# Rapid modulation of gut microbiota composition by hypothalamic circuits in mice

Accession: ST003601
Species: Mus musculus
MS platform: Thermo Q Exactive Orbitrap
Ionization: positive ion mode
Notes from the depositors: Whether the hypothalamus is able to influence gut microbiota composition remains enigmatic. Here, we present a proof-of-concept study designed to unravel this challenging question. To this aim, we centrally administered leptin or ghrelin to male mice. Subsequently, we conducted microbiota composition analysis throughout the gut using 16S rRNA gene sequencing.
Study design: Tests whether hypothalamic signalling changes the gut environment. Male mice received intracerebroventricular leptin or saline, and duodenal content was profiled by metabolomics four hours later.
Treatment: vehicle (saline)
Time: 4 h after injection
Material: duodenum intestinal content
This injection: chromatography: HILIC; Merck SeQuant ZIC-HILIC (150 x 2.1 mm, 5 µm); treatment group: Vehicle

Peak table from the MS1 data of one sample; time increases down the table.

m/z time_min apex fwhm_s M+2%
116.0342 12.02 4.1e5 10 -
60.0447 12.02 4.0e5 16 -
87.0553 12.02 2.8e5 13 -
173.0784 12.02 1.6e5 61 -
179.1035 12.02 1.3e5 29 -
204.1343 12.02 1.2e5 32 -
333.1764 12.02 1.2e5 19 -
598.3195 12.02 1.1e5 16 -
479.2978 12.02 1.0e5 13 -
118.0818 12.02 9.6e4 16 -
126.0219 12.02 7.7e4 80 -
116.0664 12.02 7.3e4 42 -
199.1078 12.02 7.2e4 58 -
102.1278 12.02 6.8e4 84 -
502.4978 12.02 6.7e4 93 -
92.0369 12.02 6.4e4 80 -
115.0503 12.02 4.6e4 35 -
119.0819 12.02 4.6e4 26 -
146.0812 12.08 1.5e6 19 -
115.0696 12.08 9.7e5 19 -
88.0393 12.08 6.1e5 22 -
367.1433 12.08 5.2e5 10 -
195.0029 12.08 4.6e5 13 -
216.9848 12.08 4.5e5 16 -
190.0474 12.08 4.3e5 13 -
219.0974 12.08 3.3e5 13 -
140.0107 12.08 2.7e5 13 -
98.9842 12.08 2.5e5 13 -
347.1923 12.08 1.8e5 13 -
341.1818 12.08 1.7e5 16 -
190.1186 12.08 1.5e5 10 -
133.0737 12.08 1.1e5 13 -
327.1659 12.08 1.0e5 19 -
86.0236 12.08 5.5e4 71 -
324.2893 12.08 4.9e4 64 -
137.0652 12.08 4.8e4 35 -
76.0357 12.08 4.6e4 16 -
139.0552 12.13 1.1e6 13 -
244.1291 12.18 9.5e5 13 -
568.2916 12.18 2.5e5 13 -
178.0086 12.18 2.3e5 13 -
349.1715 12.18 1.6e5 13 -
120.1019 12.18 1.6e5 55 -
248.1238 12.18 1.5e5 16 -
434.2240 12.18 1.3e5 19 -
148.0426 12.18 1.1e5 103 -
304.1499 12.18 6.6e4 13 -
310.1130 12.18 4.8e4 32 -
221.1131 12.24 7.9e5 13 -
522.2029 12.24 2.3e5 10 -
527.1582 12.24 1.9e5 26 -
130.0975 12.24 1.7e5 10 -
329.2183 12.24 1.2e5 13 -
387.2962 12.24 8.6e4 19 -
116.0748 12.24 5.5e4 48 -
218.1135 12.29 5.7e5 13 -
240.0953 12.29 2.4e5 13 -
420.2088 12.29 6.5e4 19 -
200.1029 12.29 4.7e4 26 -
204.0979 12.34 9.5e5 13 -
249.1079 12.34 2.1e5 13 -
407.2651 12.34 1.6e5 19 -
152.0221 12.34 1.2e5 48 -
319.1610 12.40 5.6e5 13 -
349.0541 12.40 2.6e5 13 -
114.0620 12.40 2.4e5 42 -
302.0633 12.40 9.1e4 36 -
266.1233 12.40 8.3e4 13 -
209.9460 12.40 3.9e4 19 -
115.0696 12.45 1.4e6 16 -
205.0819 12.45 3.6e5 19 -
247.1650 12.45 3.1e5 19 -
107.9668 12.45 1.6e5 19 -
425.2504 12.45 1.0e5 23 -
205.1182 12.45 7.4e4 19 -
148.9935 12.45 6.9e4 42 -
100.0393 12.45 4.9e4 68 -
175.9542 12.45 3.3e4 19 -
88.0757 12.50 6.2e5 64 -
528.2299 12.50 2.0e5 13 -
435.2713 12.50 1.5e5 13 -
230.1134 12.50 1.4e5 10 -
229.1182 12.50 1.4e5 16 -
166.0936 12.50 1.3e5 58 -
360.1873 12.50 1.1e5 13 -
166.0923 12.50 1.1e5 55 -
131.0492 12.50 7.5e4 26 -
782.5687 12.50 6.8e4 87 -
192.1084 12.50 5.7e4 29 -
168.0931 12.50 5.3e4 26 -
149.0597 12.50 5.2e4 64 -
83.0502 12.50 4.4e4 42 -
208.1190 12.50 4.3e4 19 -
140.0702 12.50 3.9e4 19 -
496.3391 12.50 3.9e4 45 -
146.0965 12.50 3.7e4 32 -
182.0304 12.50 3.5e4 26 -
124.1001 12.56 1.1e6 16 -
640.4387 12.56 7.9e5 13 -
522.2027 12.56 4.3e5 13 -
204.0866 12.56 1.8e5 16 -
333.1401 12.56 1.7e5 16 -
81.0473 12.56 1.3e5 23 -
382.2445 12.56 9.7e4 23 -
81.0482 12.56 5.8e4 48 -
226.1185 12.56 5.3e4 90 -
138.0550 12.56 5.1e4 13 -
95.0574 12.56 5.0e4 36 -
136.0426 12.56 4.4e4 45 -
401.2867 12.61 6.9e5 16 -
113.0710 12.61 3.4e5 13 -
246.1446 12.61 2.4e5 10 -
181.9881 12.61 5.0e4 45 -
300.2894 12.61 4.9e4 42 -
390.1978 12.61 4.7e4 42 -
348.3103 12.61 4.0e4 55 -
432.2794 12.61 3.8e4 23 -
498.3397 12.67 8.4e5 19 -
260.0268 12.67 1.5e5 13 -
305.1450 12.67 6.2e4 32 -
469.2763 12.67 5.3e4 19 -
190.0861 12.67 3.9e4 23 -
198.0526 12.72 1.1e6 10 -
121.0648 12.72 5.1e5 52 -
129.1022 12.72 5.0e5 16 -
126.0550 12.72 4.5e5 26 -
121.0760 12.72 4.2e5 13 -
122.0812 12.72 2.3e5 13 -
264.0969 12.72 2.2e5 10 -
192.1018 12.72 1.7e5 42 -
229.1545 12.72 1.5e5 45 -
166.0804 12.72 1.1e5 42 -
133.0990 12.72 1.1e5 19 -
222.1486 12.72 7.0e4 52 -
415.2908 12.72 5.8e4 26 -
204.1230 12.72 5.4e4 87 -
68.0496 12.72 5.3e4 93 -
159.1127 12.72 4.8e4 26 -
62.0603 12.77 1.0e6 52 -
453.2818 12.77 7.2e5 13 -
248.1238 12.77 4.0e5 13 -
146.0923 12.77 2.8e5 13 -
249.6733 12.77 2.2e5 23 -
610.3555 12.77 1.9e5 16 -
98.9842 12.77 1.4e5 13 -
470.3333 12.77 1.2e5 13 -
140.0107 12.77 1.0e5 19 -
100.0757 12.83 1.7e6 55 -
234.1083 12.83 6.1e5 13 -
268.0942 12.83 5.9e5 13 -
314.1231 12.83 3.7e5 16 -
360.1414 12.83 2.4e5 10 -
451.2660 12.83 5.8e4 16 -
115.0696 12.88 1.4e6 26 -
522.2027 12.88 1.2e6 13 -
148.0968 12.88 4.7e5 19 -
372.1874 12.88 2.3e5 10 -
113.1073 12.88 2.1e5 19 -
386.1851 12.88 8.3e4 16 -
533.3254 12.88 5.7e4 71 -
177.0869 12.94 9.4e5 13 -
61.0399 12.94 6.7e5 87 -
132.1420 12.94 1.2e5 32 -
119.0831 12.94 7.5e4 19 -
335.1557 12.94 6.2e4 13 -
207.0974 12.99 1.6e6 13 -
350.7334 12.99 7.7e5 13 -
240.0953 12.99 3.6e5 13 -
83.0811 12.99 2.0e5 61 -
252.1440 12.99 1.9e5 16 -
172.1330 12.99 1.2e5 48 -
172.0716 12.99 6.9e4 32 -
228.1955 12.99 6.6e4 58 -
306.2786 12.99 6.2e4 58 -
659.3869 12.99 4.9e4 19 -
266.1595 13.04 1.6e6 16 -
169.0971 13.04 1.3e6 29 -
133.0607 13.04 1.1e6 13 -
88.0757 13.04 9.3e5 16 -
358.2081 13.04 5.1e5 10 -
114.0621 13.04 3.5e5 45 -
142.9480 13.04 2.4e5 29 -
343.2084 13.04 2.3e5 13 -
97.0761 13.04 1.9e5 54 -
132.1104 13.04 1.0e5 29 -
234.9563 13.04 8.5e4 22 -
180.9897 13.04 8.4e4 29 -
374.2838 13.04 7.3e4 45 -
432.2792 13.04 5.9e4 22 -
138.9953 13.04 5.6e4 61 -
223.9883 13.04 4.8e4 29 -
190.1436 13.04 4.3e4 32 -
109.0717 13.04 4.2e4 35 -
123.0553 13.09 1.7e6 77 -
90.0521 13.09 1.2e6 22 -
258.1097 13.09 6.1e5 13 -
90.0318 13.09 4.9e5 16 -
152.0705 13.09 3.1e5 32 -
90.0597 13.09 2.8e5 26 -
439.2661 13.09 2.6e5 19 -
